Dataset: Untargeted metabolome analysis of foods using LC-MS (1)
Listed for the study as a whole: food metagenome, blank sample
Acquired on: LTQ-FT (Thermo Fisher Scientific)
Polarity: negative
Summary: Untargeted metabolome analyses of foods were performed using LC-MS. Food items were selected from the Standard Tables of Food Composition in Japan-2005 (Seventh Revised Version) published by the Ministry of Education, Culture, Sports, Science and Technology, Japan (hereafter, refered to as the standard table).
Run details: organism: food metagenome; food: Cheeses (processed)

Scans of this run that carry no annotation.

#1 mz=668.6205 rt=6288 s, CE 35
strong (>30%): 622.7122

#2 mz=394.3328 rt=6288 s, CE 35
strong (>30%): 130.0260
weak (<5%): 376.3199

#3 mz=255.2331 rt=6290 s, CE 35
strong (>30%): 237.1691 211.1382
medium (5-30%): 193.1454 239.0834 195.0979
weak (<5%): 197.1402 125.0706 219.2789 209.0873 236.2339 140.0049 212.9647

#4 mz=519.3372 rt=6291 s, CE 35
strong (>30%): 501.4537 502.5370 475.4438 503.4664
medium (5-30%): 504.4222 265.1080 476.4335

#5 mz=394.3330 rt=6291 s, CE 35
strong (>30%): 130.0606
weak (<5%): 376.3866

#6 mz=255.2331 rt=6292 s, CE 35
strong (>30%): 237.2701 211.2378
medium (5-30%): 193.1026 183.1293
weak (<5%): 153.0824 239.2015 226.2488 167.1454 96.9635 195.2024

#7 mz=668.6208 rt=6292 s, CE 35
strong (>30%): 622.6329

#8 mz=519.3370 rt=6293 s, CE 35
strong (>30%): 501.4418 503.4287 502.4517 475.3806
medium (5-30%): 504.5114 265.0757 476.3970
weak (<5%): 266.1295 477.4716

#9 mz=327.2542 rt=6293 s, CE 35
strong (>30%): 255.2891 239.3026 310.3139
weak (<5%): 284.3471 199.9602 185.0147 282.2150 154.8964 254.2769 183.9770 266.2200 151.9672 283.2477 253.2349

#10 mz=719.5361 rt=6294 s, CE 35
strong (>30%): 659.6006
medium (5-30%): 701.6155
weak (<5%): 657.7773 700.6977 702.8334 674.9346 675.7039

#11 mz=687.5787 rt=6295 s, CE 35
strong (>30%): 641.6852
weak (<5%): 281.3008

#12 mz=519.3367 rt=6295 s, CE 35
strong (>30%): 501.4798 503.4285 475.4021 502.4456
medium (5-30%): 504.5768 265.0870 476.4542
weak (<5%): 477.4775 266.1798

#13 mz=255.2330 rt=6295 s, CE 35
strong (>30%): 237.2108 211.1476
medium (5-30%): 195.1106 192.9992 141.1066
weak (<5%): 238.1789 167.1016 239.0279 224.9864 219.0856 191.0075 212.9072

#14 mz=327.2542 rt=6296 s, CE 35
strong (>30%): 256.2933 255.2740
medium (5-30%): 283.0901
weak (<5%): 282.3258 283.7083 184.2017 185.1169

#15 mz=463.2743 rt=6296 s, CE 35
strong (>30%): 447.3764 445.3880 448.4342
medium (5-30%): 446.4136 209.0130
weak (<5%): 395.3470

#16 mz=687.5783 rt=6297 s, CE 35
strong (>30%): 641.7105
weak (<5%): 281.2705

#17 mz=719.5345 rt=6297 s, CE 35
strong (>30%): 659.6697
medium (5-30%): 701.6868
weak (<5%): 702.8143 700.5969 672.6844 675.2565 675.9821

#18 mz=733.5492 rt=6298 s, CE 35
strong (>30%): 481.4543 715.7440 673.6646
medium (5-30%): 675.7742 689.6815 714.6141 671.7963 480.3345 479.4325 482.3521 687.3044 688.3249 449.3397
weak (<5%): 665.0851 697.4407 665.7542 645.9521 633.6168 387.6619 679.8199 269.1203 700.5953 589.3454 393.3493 585.4590 537.4305 229.1687

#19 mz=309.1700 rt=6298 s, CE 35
strong (>30%): 96.8915
medium (5-30%): 291.2402 122.9805
weak (<5%): 265.2439 263.2771 237.0970 251.1902 253.2953

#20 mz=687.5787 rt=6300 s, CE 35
strong (>30%): 641.6783
weak (<5%): 281.3492

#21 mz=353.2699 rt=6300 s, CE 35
strong (>30%): 281.2948
medium (5-30%): 335.3234 307.2866
weak (<5%): 337.2494 309.2403 291.3484

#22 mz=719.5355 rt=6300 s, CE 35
strong (>30%): 659.6130
medium (5-30%): 701.7944 657.8130
weak (<5%): 702.8027 675.6031 673.6881 700.8010 703.7247

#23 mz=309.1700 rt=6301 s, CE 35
strong (>30%): 96.8827
medium (5-30%): 291.2949 265.0989 309.1746 122.9857 281.3159
weak (<5%): 247.0818 240.9947

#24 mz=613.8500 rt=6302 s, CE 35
strong (>30%): 295.4133 452.6743
medium (5-30%): 281.5931 581.2564

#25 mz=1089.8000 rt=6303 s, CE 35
strong (>30%): 1043.6777
medium (5-30%): 1042.7242 759.4465 758.3566 652.3453 1061.5095 1071.4662 697.8923
weak (<5%): 713.4679 712.1331

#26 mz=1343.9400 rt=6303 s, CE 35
strong (>30%): 1298.4890 1165.1528 1012.9438

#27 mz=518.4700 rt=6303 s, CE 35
strong (>30%): 472.3959 501.5131
medium (5-30%): 451.1808 474.2008 468.9965 503.0601 401.1810 264.8800 475.3926 459.5414
weak (<5%): 477.4897 461.2249 430.1765

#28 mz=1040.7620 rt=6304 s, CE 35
strong (>30%): 995.7939 713.4800
medium (5-30%): 994.9102 660.2728 455.4319 591.1869 758.5437 667.6696 786.7346 1013.2268 759.6754
weak (<5%): 457.2003

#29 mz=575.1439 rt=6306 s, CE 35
strong (>30%): 531.1911
medium (5-30%): 501.0810 530.3376 519.1367
weak (<5%): 457.2563 487.1507 428.1858

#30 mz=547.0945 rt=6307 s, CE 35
strong (>30%): 401.2249 190.9411
medium (5-30%): 503.0726 473.1401 502.2954 500.5793
weak (<5%): 357.2723 399.9273 333.0142 472.3941 528.8626 478.8358 524.5848 519.6723

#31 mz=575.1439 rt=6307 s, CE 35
strong (>30%): 531.1664 532.1625
medium (5-30%): 501.2184 502.1938
weak (<5%): 486.8661 519.1290 457.2740

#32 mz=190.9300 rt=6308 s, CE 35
strong (>30%): 146.8486

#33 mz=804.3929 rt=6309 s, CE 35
strong (>30%): 786.3855
medium (5-30%): 374.2009 489.3788 675.3593 636.4480 639.4072 428.3984
weak (<5%): 742.4562 760.4409 560.4257 595.3789 759.4631 471.3183 757.9061 768.4078 714.5250

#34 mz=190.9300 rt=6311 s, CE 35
strong (>30%): 146.8296

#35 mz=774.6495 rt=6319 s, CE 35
strong (>30%): 628.6302
medium (5-30%): 730.5187 686.5368 728.0599 684.6154 756.5150 728.8592 706.4506 729.6418 750.7925 626.5894 551.1341
weak (<5%): 700.4710 766.0297 731.5685 699.1775 714.0356 742.5884 337.0077 703.1770 667.1745 683.7500 746.6456 594.5938 747.3877 752.4966 765.0995 668.6984 744.8163 737.4094

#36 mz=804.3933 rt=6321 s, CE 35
strong (>30%): 786.3600
medium (5-30%): 658.5757 374.2399 714.7632 675.4288 758.7578 759.7633 636.4509 716.7261 489.4724 757.6418 781.6813 768.4356 742.4838 760.5591 639.2183 730.5721 780.7119 713.5193 729.6829 715.7368 595.4784
weak (<5%): 624.6246 795.0950 560.2968 741.6897 762.2632 735.6576 745.4848 719.2951 392.3879 428.4509 748.8314 764.2979 691.8045 737.4064

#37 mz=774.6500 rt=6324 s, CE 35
strong (>30%): 628.5052
medium (5-30%): 482.7344 728.5362 730.5361 684.7563 743.8995 712.5063 756.5112 729.4592 640.4062 685.7571 747.4967 674.2816 746.7683 668.5994 689.8162 731.4100
weak (<5%): 706.5036 686.5285 626.7537 698.8000 738.4311 752.2370 700.7922 717.8179 704.6055 737.1070 687.2204 757.3666 716.6056 744.8725 615.6669 336.8561 705.5488 671.8351 751.3115

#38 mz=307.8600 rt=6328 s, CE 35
strong (>30%): 263.7560
medium (5-30%): 289.8669
weak (<5%): 217.9084 161.8047

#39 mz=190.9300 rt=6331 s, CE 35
strong (>30%): 146.8382

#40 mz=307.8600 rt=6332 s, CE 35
strong (>30%): 263.7872
medium (5-30%): 289.8260
weak (<5%): 262.1166 217.8656
